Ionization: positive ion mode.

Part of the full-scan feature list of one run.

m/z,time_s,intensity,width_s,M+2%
112.961,591,1.4e1,8,-
154.989,591,1.7e1,3,-
111.981,592,1.6e1,6,-
159.969,593,1.4e1,8,-
186.958,594,3.6e1,10,-
241.883,595,1.3e1,8,-
141.960,596,4.6e1,7,-
112.518,596,1.3e1,5,-
158.001,596,1.2e1,4,-
112.958,598,1.3e1,7,-
184.983,598,2.1e1,5,-
128.954,600,4.3e1,8,-
111.982,600,1.8e1,5,-
241.891,600,1.5e1,6,-
113.015,601,1.3e1,3,-
186.963,602,4.0e1,8,-
110.018,602,2.9e1,15,-
169.975,602,1.2e1,5,-
415.213,603,3.0e1,2,-
139.991,604,2.8e1,17,-
141.964,605,4.7e1,14,-
111.520,606,2.2e1,42,-
111.986,606,1.6e1,3,-
128.951,607,4.9e1,7,-
159.963,608,1.5e1,3,-
346.299,609,4.1e1,3,-
241.887,611,1.7e1,13,-
110.019,612,3.4e1,11,-
140.999,613,1.3e1,4,-
113.018,613,1.2e1,13,-
135.119,614,1.7e1,4,-
381.265,615,4.6e1,4,-
115.968,615,2.6e1,14,-
169.982,615,1.3e1,5,-
159.968,615,1.2e1,7,-
154.988,615,2.3e1,3,-
346.296,616,4.3e1,8,-
361.315,616,1.8e1,5,-
191.179,616,1.1e1,5,-
390.318,616,1.7e1,4,-
335.260,617,5.5e1,4,-
360.313,617,3.8e1,6,-
660.374,617,3.7e1,5,-
705.328,617,2.8e1,4,-
243.215,617,1.5e1,4,-
516.315,617,1.3e1,2,-
704.832,617,1.3e1,4,-
779.312,617,1.2e1,4,-
366.146,617,3.7e1,5,-
368.640,617,2.1e1,3,-
515.326,617,1.9e1,4,-
140.994,617,1.5e1,4,-
262.223,617,1.2e1,5,-
498.324,618,2.4e1,6,-
677.381,618,2.1e1,4,-
130.968,618,3.6e1,3,-
143.963,618,2.0e1,11,-
113.014,619,1.3e1,7,-
381.262,621,4.8e1,6,-
128.954,621,3.6e1,4,-
390.325,622,2.9e1,5,-
241.888,622,1.5e1,4,-
360.309,623,2.0e1,6,-
141.961,624,4.1e1,19,-
130.968,624,3.6e1,29,-
354.267,624,2.2e1,4,-
112.515,624,1.2e1,5,-
154.990,625,1.5e1,5,-
111.522,626,1.7e1,3,-
110.018,627,3.0e1,26,-
158.004,627,1.2e1,5,-
540.299,628,1.9e1,5,-
112.517,630,1.2e1,6,-
337.238,630,1.1e1,7,-
115.965,631,2.3e1,4,-
169.980,631,1.7e1,10,-
186.962,633,3.5e1,8,-
366.143,633,2.2e1,4,-
367.145,633,5.5e1,5,-
705.327,633,4.7e1,2,-
733.296,633,2.3e1,3,-
706.825,633,2.0e1,4,-
497.310,634,4.1e1,4,-
368.145,634,3.4e1,6,-
677.376,634,2.4e1,3,-
696.398,634,2.2e1,3,-
100.011,634,1.1e1,12,-
111.982,634,1.9e1,8,-
115.968,635,2.3e1,3,-
143.960,635,2.0e1,4,-
358.155,635,1.2e1,3,-
595.291,636,2.3e1,5,-
141.964,636,4.7e1,9,-
468.302,636,3.0e1,3,-
186.957,636,3.0e1,8,-
128.953,637,4.1e1,56,-
293.215,638,1.3e1,6,-
111.520,639,3.0e1,11,-
112.964,639,1.3e1,5,-
458.270,639,1.1e1,3,-
